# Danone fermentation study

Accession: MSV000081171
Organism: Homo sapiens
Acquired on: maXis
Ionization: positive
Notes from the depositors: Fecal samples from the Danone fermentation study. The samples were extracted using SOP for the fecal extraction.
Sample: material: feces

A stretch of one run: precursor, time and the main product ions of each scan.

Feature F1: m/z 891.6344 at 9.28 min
99.0798 328
117.0901 999
157.1223 292
175.1335 750
186.1223 366
215.1456 331
244.1655 278
273.1879 497
360.2552 288
389.2513 271
447.2930 371
621.4226 324
679.4542 289
889.6540 692

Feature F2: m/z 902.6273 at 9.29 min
117.0898 53
175.1349 20
186.1258 23
273.1853 27
447.2926 24
563.3821 26
621.4253 21
737.5014 23
795.5416 32
899.1362 30
899.6440 46
900.1478 242
900.6512 234
902.6260 999

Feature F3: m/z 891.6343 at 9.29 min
99.0812 454
117.0897 999
175.1316 912
233.1732 716
244.1664 540
273.1858 570
302.2085 645
505.3318 628
563.3741 551
621.4193 463
679.4598 572
737.5007 460
795.5440 493
889.6546 526

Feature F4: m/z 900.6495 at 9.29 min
117.0900 147
157.1224 108
175.1303 121
447.2974 119
563.3780 158
621.4211 158
679.4549 216
737.5016 153
853.5871 160
892.1350 101
897.6774 191
898.6551 142
899.1494 245
900.6478 999

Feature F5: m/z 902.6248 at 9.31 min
117.0908 29
175.1329 18
447.2928 21
505.3355 22
563.3737 23
621.4188 33
679.4586 29
737.5056 22
795.5422 22
899.1350 33
899.6537 40
900.1486 220
900.6486 237
902.6248 999

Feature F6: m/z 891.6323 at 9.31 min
99.0783 334
101.0949 367
115.0739 350
117.0896 999
175.1322 603
215.1456 408
233.1741 456
244.1674 442
273.1887 503
302.2077 367
447.2923 353
505.3344 333
621.4229 346
737.4999 381

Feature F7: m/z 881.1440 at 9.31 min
87.0423 356
99.0782 202
108.0834 239
117.0893 736
137.1052 184
146.1118 157
157.1220 204
175.1316 999
204.1518 379
233.1727 786
262.1976 236
291.2164 399
407.2972 157
879.6144 231

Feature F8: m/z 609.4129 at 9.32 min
81.0300 73
87.0427 42
99.0770 76
117.0898 78
186.1228 57
215.1439 53
233.1760 46
247.8320 74
255.1542 42
273.1685 44
351.2222 40
447.2878 67
563.3755 62
609.4138 999

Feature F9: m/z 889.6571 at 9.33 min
115.0745 487
117.0896 999
157.1206 408
175.1320 760
186.1241 424
215.1445 449
244.1659 734
273.1862 519
302.2059 406
505.3371 438
563.3746 432
679.4595 438
887.6000 483
888.1027 401

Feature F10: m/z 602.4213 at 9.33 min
117.0899 999
175.1338 394
186.1211 506
233.1699 383
247.8298 459
302.2051 386
319.1897 608
380.2449 506
389.2560 538
409.2657 369
438.2904 478
447.2901 630
467.3100 453
505.3336 436

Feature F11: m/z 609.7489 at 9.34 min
81.0304 68
117.0881 103
157.1208 35
175.1261 41
186.1254 97
215.1431 38
233.1847 33
273.1867 45
313.2001 38
389.2567 59
390.2519 40
447.2993 66
563.3709 36
609.7499 999

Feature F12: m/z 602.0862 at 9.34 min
81.0315 512
117.0904 999
175.1330 524
186.1223 495
244.1685 624
247.8263 688
302.2093 591
380.2478 437
409.2671 490
447.2939 773
496.3306 420
505.3339 467
563.3777 482
599.4290 467

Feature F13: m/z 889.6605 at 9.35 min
117.0903 999
175.1325 866
215.1454 668
233.1750 572
244.1679 879
273.1876 688
447.2939 553
505.3368 581
563.3792 587
621.4204 604
679.4610 632
737.5019 573
887.6069 834
888.1063 819

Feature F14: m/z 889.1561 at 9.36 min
99.0790 432
101.0949 478
117.0901 999
175.1320 892
186.1239 498
215.1452 528
233.1747 552
244.1664 808
273.1871 702
302.2067 541
505.3381 419
621.4171 432
679.4609 465
887.6016 641

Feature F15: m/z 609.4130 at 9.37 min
81.0299 49
99.0782 35
117.0897 59
175.1285 34
186.1236 27
215.1467 34
247.8328 54
267.1747 48
380.2451 32
438.2912 40
447.2941 56
505.3374 51
564.3801 28
609.4153 999

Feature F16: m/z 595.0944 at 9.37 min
81.0291 335
87.0424 485
99.0779 325
108.0842 823
115.0738 356
117.0898 999
137.1055 602
166.1281 332
175.1325 730
215.1486 510
233.1719 580
310.3098 446
389.2494 344
447.2892 367

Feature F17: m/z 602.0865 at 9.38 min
81.0287 982
99.0788 714
117.0899 960
175.1310 999
186.1260 694
247.8323 862
273.1889 806
313.1956 711
389.2524 946
409.2704 722
447.2916 918
467.2979 711
505.3309 865
563.3760 719

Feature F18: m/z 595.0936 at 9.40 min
87.0426 764
99.0774 348
108.0855 698
115.0734 325
117.0899 999
137.1061 632
166.1286 602
175.1334 524
195.8042 367
215.1491 444
233.1773 506
273.1903 362
310.3096 566
447.2864 362

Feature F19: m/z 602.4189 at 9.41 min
81.0309 851
99.0815 459
117.0888 999
186.1230 580
233.1782 486
247.8275 759
273.1786 435
371.2387 394
380.2408 470
389.2554 675
409.2705 610
447.2948 945
467.3139 467
563.3845 413

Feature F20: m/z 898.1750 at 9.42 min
117.0903 539
175.1328 492
389.2548 333
447.2932 580
505.3363 698
563.3783 900
564.3770 328
621.4195 915
679.4614 877
737.5047 999
738.5006 347
795.5422 728
853.5859 498
898.1774 440

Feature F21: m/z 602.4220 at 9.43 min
81.0300 753
99.0793 448
117.0908 743
175.1327 858
186.1233 474
215.1528 579
233.1719 538
247.8296 547
273.1850 663
389.2495 679
409.2659 692
438.2861 650
447.2933 999
505.3363 880

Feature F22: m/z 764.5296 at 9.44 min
101.0696 119
117.0887 50
175.1326 75
233.1727 75
389.2525 55
438.2880 63
496.3365 56
505.3356 62
525.3497 60
737.5060 65
757.1986 49
762.5381 116
762.8765 171
764.5291 999

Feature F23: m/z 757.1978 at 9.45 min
99.0769 432
101.0947 459
117.0889 999
175.1327 438
233.1740 374
247.8308 612
286.8607 401
305.8712 478
438.2824 507
447.2928 476
467.3121 406
505.3357 478
679.4628 440
737.5016 428

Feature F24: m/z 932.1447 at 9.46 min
81.0289 54
101.0679 54
117.0892 72
175.1328 53
331.2108 51
505.3307 67
563.3683 42
738.5132 39
880.2748 48
929.1725 119
929.6683 199
930.1581 100
930.6414 301
932.1509 999

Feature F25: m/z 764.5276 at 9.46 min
81.0299 56
99.0818 56
101.0697 67
117.0901 75
233.1721 53
409.2673 53
438.2842 60
447.2917 73
505.3319 52
525.3483 66
679.4596 65
762.5364 161
762.8734 180
764.5302 999

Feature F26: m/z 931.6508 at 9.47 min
87.0429 27
99.0808 23
117.0898 58
233.1702 27
313.1978 29
447.2920 31
505.3415 22
622.4233 28
679.4757 38
928.1603 55
928.6566 41
929.1735 210
929.6779 177
931.6472 999

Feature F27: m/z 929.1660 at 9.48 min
101.0966 175
117.0897 295
389.2585 136
445.2783 137
447.2930 174
505.3323 131
563.3724 133
621.4188 240
853.5908 246
911.6356 161
926.6920 147
927.1891 273
927.6573 216
929.1679 999

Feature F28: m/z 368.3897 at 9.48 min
88.0759 20
116.1113 15
144.1389 7
201.1669 7
205.1997 7
226.1042 9
235.1409 9
251.1608 10
270.2683 10
331.3329 7
352.3083 11
366.1384 248
366.3723 14
368.3885 999

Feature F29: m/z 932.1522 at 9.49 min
99.0802 31
505.3378 31
563.3793 28
621.4221 31
679.4705 31
737.4968 30
795.5526 31
928.1715 36
928.6498 43
929.1733 238
929.6697 137
930.1651 74
930.6404 263
932.1478 999

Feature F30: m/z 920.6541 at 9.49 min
101.0934 516
117.0907 995
175.1327 790
233.1737 571
244.1672 789
273.1903 640
291.2161 465
302.2072 437
505.3351 419
737.5005 511
795.5390 421
916.6217 869
917.1251 999
917.6247 543

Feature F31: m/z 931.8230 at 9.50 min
117.1113 41
175.1652 28
447.3795 27
505.4252 22
621.5345 25
679.5922 31
737.6371 27
795.6951 20
853.7585 23
928.3342 29
928.8322 53
929.3488 181
929.8448 169
931.8234 999

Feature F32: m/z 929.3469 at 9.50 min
117.1127 162
175.1655 125
389.3261 166
447.3810 172
505.4316 117
563.4829 139
621.5368 177
679.5928 164
737.6396 288
795.6955 149
853.7429 121
926.8800 145
927.3677 132
929.3400 999

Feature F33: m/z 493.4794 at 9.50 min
85.1177 17
88.0622 20
133.1100 17
173.8378 20
187.0980 20
267.3067 30
269.1837 64
327.1132 20
379.4262 21
381.3318 189
382.3366 33
411.1200 20
491.3801 27
493.4817 999

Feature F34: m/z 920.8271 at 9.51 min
99.0991 292
101.1131 368
115.0965 539
117.1116 999
175.1648 480
233.2182 424
273.2397 399
302.2638 392
679.5887 394
737.6427 304
853.7441 300
916.7957 631
917.2967 902
917.7945 679

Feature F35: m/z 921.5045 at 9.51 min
99.1164 492
115.1180 511
117.1338 999
157.1814 511
175.1988 578
233.2630 447
244.2589 539
302.3255 420
331.3520 480
505.5318 652
621.6530 525
737.7830 540
917.4740 631
917.9704 581

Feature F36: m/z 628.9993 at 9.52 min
117.1327 122
157.1804 42
247.9223 55
305.9859 57
331.3421 42
351.3536 44
371.3856 43
389.3976 57
429.4495 47
447.4623 61
621.6554 42
625.7297 95
626.7354 45
628.9968 999

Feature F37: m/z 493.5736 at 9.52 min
107.1268 51
217.7702 51
225.2278 42
263.9153 38
291.0602 41
333.2520 55
358.2478 38
359.3167 41
381.4057 366
382.4095 64
429.9922 47
436.8531 39
490.5628 41
493.5712 999

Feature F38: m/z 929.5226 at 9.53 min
99.1178 61
117.1340 111
175.1971 109
447.4615 109
505.5271 147
563.5962 90
621.6560 107
679.7187 113
737.7842 107
795.8480 117
853.9098 74
927.0413 126
927.5473 115
929.5225 999

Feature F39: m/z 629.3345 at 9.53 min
117.1350 50
175.1976 35
186.1927 38
215.2271 38
244.2599 50
389.3964 40
409.4213 36
438.4530 43
447.4623 65
467.4898 42
505.5297 44
625.7350 41
626.7455 45
629.3356 999

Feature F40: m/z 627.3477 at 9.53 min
117.1338 638
175.1988 454
233.2628 376
273.2926 449
325.3396 371
389.3989 545
409.4230 467
438.4565 356
447.4595 555
467.4880 361
505.5183 381
563.5866 494
621.6513 484
625.7328 999

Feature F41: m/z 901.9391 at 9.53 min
81.0609 31
87.0759 204
117.1364 36
175.2034 27
203.2023 26
878.9263 89
879.4339 72
879.9301 38
897.9910 29
899.0020 30
899.4707 281
899.9683 286
900.2942 28
901.9424 999

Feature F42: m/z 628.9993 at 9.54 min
115.1169 40
117.1353 44
186.1912 45
247.9230 39
267.2809 56
273.2921 32
305.9904 37
447.4625 55
505.5298 33
563.5942 37
621.6608 62
625.7391 78
626.7365 38
628.9996 999

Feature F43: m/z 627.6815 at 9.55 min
81.0611 385
117.1341 874
175.1982 403
186.1993 484
215.2255 330
244.2599 706
247.9279 351
267.2777 478
438.4507 398
447.4635 597
505.5269 661
563.5867 433
621.6542 603
625.7379 999

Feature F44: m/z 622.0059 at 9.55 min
81.0599 436
117.1360 999
175.1978 392
186.1936 411
233.2615 350
247.9258 338
273.2915 498
380.3925 271
389.4007 419
447.4607 694
505.5272 562
618.9805 523
619.5987 669
619.6642 392

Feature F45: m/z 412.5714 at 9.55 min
83.1179 666
96.1245 450
98.1046 509
98.1323 509
128.1516 509
157.1526 509
161.1947 431
201.2424 686
219.2689 588
246.2062 450
354.2897 686
394.6845 999
408.4835 490
410.5046 862

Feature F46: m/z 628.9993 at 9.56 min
81.0604 31
117.1343 65
186.1929 54
215.2259 33
247.9224 51
267.2810 43
273.2912 39
305.9867 34
447.4655 50
563.5875 39
621.6583 37
625.7387 50
626.7476 41
628.9997 999

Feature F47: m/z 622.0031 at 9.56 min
117.1349 992
175.1980 633
186.1962 577
215.2263 516
267.2810 555
273.2897 602
389.3988 728
409.4241 667
438.4558 503
445.4436 505
447.4592 990
505.5301 533
619.5996 999
619.6432 739

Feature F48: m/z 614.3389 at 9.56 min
81.0610 283
99.1172 333
108.1245 601
115.1194 295
117.1346 999
137.1580 271
157.1809 277
166.1918 349
175.1988 763
186.1931 272
195.8804 391
215.2269 239
233.2628 389
563.5872 233

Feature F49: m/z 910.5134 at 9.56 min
87.0759 418
99.1179 377
101.1320 200
108.1255 261
115.1178 315
117.1341 999
137.1581 294
157.1808 311
159.1969 175
175.1999 836
233.2638 713
262.2968 237
291.3278 430
320.3573 322

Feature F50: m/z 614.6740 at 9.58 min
87.0745 333
99.1168 361
108.1254 506
117.1338 497
137.1587 491
157.1819 336
166.1909 544
175.1991 999
215.2330 354
233.2655 386
389.3938 253
447.4635 332
505.5275 284
563.5896 273

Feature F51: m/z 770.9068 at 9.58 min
115.1163 108
117.1348 125
175.1990 111
572.7591 422
573.7728 151
590.7723 673
591.7823 328
592.7820 101
608.7922 110
752.8871 999
753.8950 405
754.8869 145
767.8785 126
770.9128 117

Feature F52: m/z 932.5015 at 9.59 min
117.1343 13
447.4640 15
505.5276 20
563.5898 15
621.6550 25
679.7192 28
737.7805 26
795.8467 17
853.9075 18
911.9727 12
929.5235 167
930.0242 173
930.5248 98
932.5023 999

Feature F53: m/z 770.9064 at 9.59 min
87.0747 161
101.1093 88
121.1481 73
175.1995 86
560.7543 111
572.7589 411
573.7652 150
574.7651 153
590.7750 999
591.7765 606
752.8872 953
753.8937 523
754.9015 117
767.8897 112

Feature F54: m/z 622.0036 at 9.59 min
81.0617 383
117.1334 698
157.1612 377
175.1992 547
186.1922 386
215.2304 433
247.9252 999
267.2766 410
273.2900 470
313.3161 374
438.4529 379
447.4606 640
505.5293 610
619.6048 686

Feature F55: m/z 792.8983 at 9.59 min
87.0751 22
115.1108 17
166.1613 46
172.1349 18
295.2753 15
337.2325 19
511.5120 15
747.7650 29
769.3207 16
788.8480 20
789.3515 15
789.8519 28
790.8726 25
792.8975 999

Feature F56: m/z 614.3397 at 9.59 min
87.0758 387
99.1178 785
108.1264 999
115.1181 430
117.1347 962
137.1576 440
157.1816 366
166.1900 288
175.2032 520
186.1948 416
215.2320 320
233.2621 582
447.4644 382
505.5309 439

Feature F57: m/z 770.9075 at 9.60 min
108.1282 77
117.1344 88
175.1994 134
233.2600 85
572.7534 251
573.7585 82
574.7763 117
590.7742 668
591.7776 302
608.7990 82
752.8895 999
753.8953 719
754.9009 141
767.8520 84

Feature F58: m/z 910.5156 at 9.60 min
87.0744 473
99.1169 576
101.1333 331
108.1262 450
115.1180 352
117.1348 999
137.1562 225
157.1798 480
175.1999 629
233.2618 915
262.2967 536
262.7962 249
291.3279 648
349.3899 231

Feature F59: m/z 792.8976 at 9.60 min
99.1178 30
101.1085 23
157.1807 23
166.1614 50
166.1918 33
596.1565 27
747.7639 52
788.8453 44
789.3782 36
789.8337 31
789.8741 58
790.3378 29
790.8419 44
792.8983 999

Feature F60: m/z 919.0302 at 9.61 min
99.1168 497
117.1348 999
175.1991 616
233.2638 516
244.2592 551
273.2914 618
302.3209 558
447.4659 457
505.5258 473
621.6539 473
679.7191 707
737.7789 487
916.9711 772
917.4726 677

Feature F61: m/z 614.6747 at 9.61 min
87.0751 397
108.1257 919
115.1184 436
117.1339 950
137.1565 585
157.1824 502
166.1893 330
175.1983 999
186.1925 341
195.8781 489
215.2293 322
233.2645 620
447.4618 385
505.5265 493

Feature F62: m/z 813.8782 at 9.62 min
87.0764 87
117.1348 44
434.4133 49
447.3854 66
461.4086 95
462.4146 62
507.4663 61
534.4616 155
535.4723 727
536.4823 234
810.9161 47
811.9172 60
812.3679 70
813.8782 999

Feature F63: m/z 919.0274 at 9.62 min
117.1343 999
175.1980 813
233.2616 592
244.2580 634
273.2901 744
302.3220 774
505.5266 641
563.5932 646
621.6548 816
679.7192 877
737.7811 780
795.8485 671
916.9692 790
917.4733 897

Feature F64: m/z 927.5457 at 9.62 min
117.1340 574
175.1996 454
389.3973 501
447.4628 771
505.5262 632
563.5898 999
621.6535 823
679.7197 927
680.7202 428
737.7781 885
795.8472 676
796.8519 433
853.9089 607
911.9705 528

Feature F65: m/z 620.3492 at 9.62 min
99.1174 569
117.1359 660
175.2003 600
186.1957 512
244.2632 646
247.9253 603
273.2881 548
313.3172 433
389.4005 759
409.4210 514
438.4568 999
447.4626 562
505.5292 657
563.5936 478

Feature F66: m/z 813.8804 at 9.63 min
99.1170 50
117.1356 60
157.1826 71
433.3629 51
447.3867 94
461.4079 71
507.4650 73
534.4669 228
535.4743 655
536.4741 227
810.8899 47
811.9327 48
812.3643 51
813.8746 999

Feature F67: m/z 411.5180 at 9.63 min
121.1460 493
129.1194 428
131.1326 960
134.1226 415
137.1805 480
147.1668 428
149.1508 999
149.1869 636
150.1275 506
162.1575 843
163.1733 713
175.1777 766
253.2832 519
263.0150 428

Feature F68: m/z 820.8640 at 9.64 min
115.1210 93
117.1370 121
157.1800 151
264.2782 97
764.4827 147
764.8227 169
765.1368 121
765.4858 95
797.8576 132
798.3722 102
817.8830 96
818.3856 290
818.8784 482
820.8652 999

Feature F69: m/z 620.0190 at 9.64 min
81.0605 653
99.1149 624
117.1323 899
227.2875 695
247.9234 946
267.2815 574
273.2910 608
380.3916 931
389.3962 598
409.4214 600
438.4572 999
447.4614 820
467.4848 771
505.5321 779

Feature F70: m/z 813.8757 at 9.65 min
157.1820 75
206.2166 41
337.2371 40
434.4122 54
447.3838 74
461.4083 70
507.4611 49
534.4681 169
535.4722 681
536.4751 201
537.4833 51
811.9020 53
812.3704 45
813.8758 999

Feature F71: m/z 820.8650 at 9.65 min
87.0755 61
99.1176 59
157.1804 185
337.2307 56
764.4887 86
764.8083 113
765.1550 156
797.8444 59
816.8762 117
817.8736 106
817.9404 62
818.3958 241
818.8902 315
820.8682 999

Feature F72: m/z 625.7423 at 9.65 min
81.0609 163
117.1352 241
157.1628 131
186.1942 192
247.9249 143
267.2776 180
286.9683 126
380.3895 137
389.3987 229
438.4532 147
447.4607 232
563.5925 129
621.6561 260
625.7369 999

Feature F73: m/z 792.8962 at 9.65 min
87.0757 19
157.1826 15
365.2738 14
408.9319 15
623.6555 17
623.7050 32
624.7019 36
747.7687 19
768.8275 19
789.1812 18
789.8782 23
789.9354 15
790.8886 15
792.8996 999

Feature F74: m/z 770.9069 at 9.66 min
117.1351 58
175.1994 60
233.2646 56
337.2333 58
572.7573 282
573.7618 106
574.7681 68
590.7758 670
591.7778 253
592.7914 58
608.7937 78
752.8896 999
753.8891 401
754.8953 116

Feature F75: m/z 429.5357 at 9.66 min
136.1357 49
149.1520 92
163.1749 113
164.1438 70
164.1775 62
165.1530 999
166.1574 90
177.1588 45
191.1783 163
201.2017 45
205.1971 133
219.2145 123
427.4121 63
427.4650 277

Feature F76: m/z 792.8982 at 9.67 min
87.0752 18
117.1310 12
376.4639 16
482.4867 21
623.7108 21
624.6882 20
747.7733 22
788.8441 15
789.1810 13
789.8326 19
789.9009 25
790.3554 18
790.9134 14
792.8973 999

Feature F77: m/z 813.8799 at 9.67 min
433.3964 49
434.4076 46
435.4225 59
447.3852 140
461.4098 110
462.4121 73
507.4721 112
508.4750 58
534.4650 208
535.4738 919
536.4756 350
537.4781 62
811.9244 50
813.8775 999

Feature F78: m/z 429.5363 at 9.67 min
137.1473 50
149.1512 97
163.1737 158
164.1436 159
165.1527 999
166.1583 94
174.1658 52
175.1786 50
177.1569 101
191.1782 111
205.2018 175
219.2187 86
303.3486 48
427.4644 360

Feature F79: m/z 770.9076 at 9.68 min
81.0638 122
117.1403 94
175.2003 123
572.7576 448
573.7626 126
574.7695 152
590.7740 859
591.7756 303
592.7798 127
752.8899 999
753.8911 539
754.8928 187
767.8846 135
768.9033 133

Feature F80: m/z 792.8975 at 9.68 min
87.0779 14
157.1818 17
313.3189 14
623.7060 23
747.7737 21
788.8292 21
789.3313 15
789.5041 19
789.8572 29
789.9161 16
790.7514 16
790.8618 19
790.9301 14
792.8983 999

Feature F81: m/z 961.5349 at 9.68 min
117.1339 37
679.7129 43
737.7794 28
792.8914 109
793.9042 45
795.8444 47
911.9556 33
958.0412 90
958.5576 110
959.0523 147
959.5427 81
959.7979 34
960.0261 424
961.5330 999

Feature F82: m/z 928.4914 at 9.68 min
87.0756 729
117.1354 457
175.1993 473
389.3992 491
447.4623 347
505.5269 565
563.5895 458
621.6569 776
679.7184 825
737.7845 587
795.8514 438
907.9622 522
908.4680 397
928.5035 999

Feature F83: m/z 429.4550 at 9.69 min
109.1217 24
111.1342 43
163.1413 73
165.1211 366
166.1240 45
175.1498 22
177.1284 46
191.1405 37
205.1595 30
219.1786 30
401.4132 22
411.4354 20
427.3832 164
429.4528 999

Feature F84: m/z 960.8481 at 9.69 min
117.1129 56
175.1648 30
337.1658 31
505.4308 43
621.5397 40
679.5878 45
737.6364 28
792.7392 35
853.7501 29
957.3640 79
957.8680 48
958.3724 158
958.8699 177
960.8492 999

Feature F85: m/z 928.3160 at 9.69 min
87.0594 408
117.1119 309
389.3223 232
447.3816 413
563.4772 343
621.5306 297
679.5867 275
737.6396 325
795.6910 226
907.7897 321
908.2872 391
908.7927 204
925.8456 176
928.3199 999

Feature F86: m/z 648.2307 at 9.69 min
87.0621 40
115.9850 44
117.1121 68
215.1876 95
233.2152 43
286.9106 55
331.2596 35
337.1688 762
338.1714 101
363.9844 38
447.3744 49
645.5998 41
645.6285 36
648.2318 999

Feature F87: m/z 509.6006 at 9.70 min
142.9660 431
225.2828 74
226.2583 223
253.3104 245
254.2968 999
255.2950 124
271.3310 128
281.3468 202
282.3335 909
283.3351 247
299.3620 222
300.3698 75
310.3686 118
509.5992 857

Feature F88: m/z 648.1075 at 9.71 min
81.0286 69
117.0903 75
175.1325 71
186.1211 35
302.2067 38
337.1038 655
338.1134 91
389.2561 36
447.2885 52
505.3396 38
645.4693 44
645.5078 70
646.5060 48
648.1070 999

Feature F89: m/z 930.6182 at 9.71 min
87.0420 155
117.0904 66
175.1311 44
621.4182 66
679.4598 51
737.4916 41
853.5758 40
907.6202 101
908.1250 95
908.6219 42
926.6611 43
928.1483 221
928.6430 219
930.6222 999

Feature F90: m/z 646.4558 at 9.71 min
81.0305 288
117.0891 652
175.1283 276
186.1251 214
215.1422 189
227.8097 185
322.2072 195
331.2053 187
337.1039 999
447.2945 305
467.3105 233
619.3975 227
621.4100 286
643.4670 223

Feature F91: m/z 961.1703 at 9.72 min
117.0881 22
175.1325 22
505.3362 22
621.4089 18
679.4638 28
737.5002 22
853.5834 24
957.1781 28
957.6819 47
958.1900 212
958.6896 190
959.1922 131
959.6618 277
961.1694 999
